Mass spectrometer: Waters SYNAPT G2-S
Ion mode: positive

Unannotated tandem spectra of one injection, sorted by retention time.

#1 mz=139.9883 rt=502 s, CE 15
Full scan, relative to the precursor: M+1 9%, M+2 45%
strong (>30%): 59.3959 66.0373 91.0533 97.1969 104.5888 135.5232

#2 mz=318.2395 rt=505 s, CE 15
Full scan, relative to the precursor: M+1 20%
strong (>30%): 93.0696 96.0527 105.0740 109.1017 132.0894 133.1005 145.0992 146.0730 169.1068 185.0813 188.1451 195.0666 205.0743 222.1965 231.8691 233.1138 245.1189 249.7359 264.1151 268.8470 288.2688 291.1117 303.2147 318.2440
medium (5-30%): 92.9670 100.0381 120.0564 171.0918 172.1076 227.8845 236.9637

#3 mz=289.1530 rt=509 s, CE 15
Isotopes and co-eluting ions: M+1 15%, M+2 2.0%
strong (>30%): 99.0259 122.0664 159.0677 179.0719 180.0637 182.0846 182.2316 187.0089 196.0251 261.9333 262.1185
medium (5-30%): 86.9709 99.0071 103.9601 105.0714 135.0777 139.0537 160.9852 166.0724 179.1040 183.9226 184.0697 185.1309 189.0725 198.9518 201.9330 243.0191 243.1312 255.1597 263.1215 272.1096 273.1007

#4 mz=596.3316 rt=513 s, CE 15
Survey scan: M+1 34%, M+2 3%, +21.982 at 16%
strong (>30%): 163.0150 184.0744 240.1048 258.0185 335.2033 345.1349 411.3543 443.4766 482.1356 494.2122 494.2491 496.2324 539.3365
medium (5-30%): 111.0462 117.0697 122.0562 252.2693 261.1202 269.1424 287.2036 320.2561 335.9357 339.2887 352.8654 410.1188 442.2650 449.1978 453.9871 462.1803 468.7973 475.1714 488.9984 492.2586 494.2283 530.3243 533.2035

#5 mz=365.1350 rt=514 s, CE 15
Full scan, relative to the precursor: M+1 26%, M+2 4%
strong (>30%): 365.1350
weak (<5%): 93.0687 122.9748 122.9872 124.9378 127.9774 148.0876 155.0805 156.9012 158.0933 162.8842 171.0508 172.0241 203.0885 204.1837 236.1399 242.2022 243.0945 243.1007 264.2693 277.1986 285.2224 291.2044 298.1260

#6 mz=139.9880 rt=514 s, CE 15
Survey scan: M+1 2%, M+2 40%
strong (>30%): 98.9635

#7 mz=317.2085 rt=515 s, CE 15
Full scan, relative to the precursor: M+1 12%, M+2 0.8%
strong (>30%): 141.0688 144.0462 152.1416 186.0620 204.1365 232.9760 241.9988 253.1768 265.2024 277.1096 300.1187
medium (5-30%): 92.9674 93.0710 135.0380 149.0251 165.0700 174.0509 237.1089 238.1075 259.0507 262.0853 262.2219 265.1463 276.1023 290.1364 305.1058

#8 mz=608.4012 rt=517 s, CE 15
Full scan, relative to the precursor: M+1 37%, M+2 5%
strong (>30%): 184.0736 225.1266 579.8105
medium (5-30%): 86.0967 90.9784 123.1166 140.9867 183.1425 216.8422 222.9120 228.8739 261.1084 273.0539 290.9523 292.2773 302.1807 304.8889 309.1686 325.3805 336.0918 339.3936 395.7487 400.9861 411.6935 464.3525 482.3591 490.4286 514.5976 520.2206 520.6997 565.3894 566.2112 566.4053 569.8653 570.6482 608.3994

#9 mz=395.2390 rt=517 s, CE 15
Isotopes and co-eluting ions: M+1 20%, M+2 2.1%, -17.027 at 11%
strong (>30%): 115.9609 122.9750 142.0022 174.0537 192.8691 208.0540 213.1684 230.0485 255.0596 288.9130 303.2233 304.2261 312.2381 319.1760 348.1216 349.1092 349.2284 353.2048 377.1538 378.2867 382.9223
medium (5-30%): 91.0563 133.9523 143.0851 152.9048 168.0376 199.0286 213.0559 218.8017 229.0492 250.0758 292.9966 296.7029 309.1562 349.2353 368.3996

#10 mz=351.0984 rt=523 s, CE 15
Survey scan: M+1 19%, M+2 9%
strong (>30%): 84.0707 116.9589 136.9879 149.0892 155.1566 157.0656 167.0888 170.9965 177.0712 183.9610 191.0401 239.0797 259.1484 265.1404 273.0623 283.0366 311.7169 314.0373
medium (5-30%): 84.9588 105.0683 148.9681 191.0251 264.8923 290.1193 306.2738

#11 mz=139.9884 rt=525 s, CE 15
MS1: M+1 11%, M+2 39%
strong (>30%): 55.3756
medium (5-30%): 60.8584 65.2304 98.9620 116.3505 124.7468

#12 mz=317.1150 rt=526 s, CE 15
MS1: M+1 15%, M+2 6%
strong (>30%): 84.9572 91.0549 116.0714 125.8697 131.0836 133.0986 135.9784 135.9834 160.0935 163.1110 166.0513 178.9656 180.9563 183.9212 184.1673 184.8862 184.8913 185.0992 187.0029 192.9608 195.9414 201.2586 221.0754 228.0744 231.8626 237.1069 244.0749 279.0499 279.3131 291.0605 299.1574 303.1738 309.1252
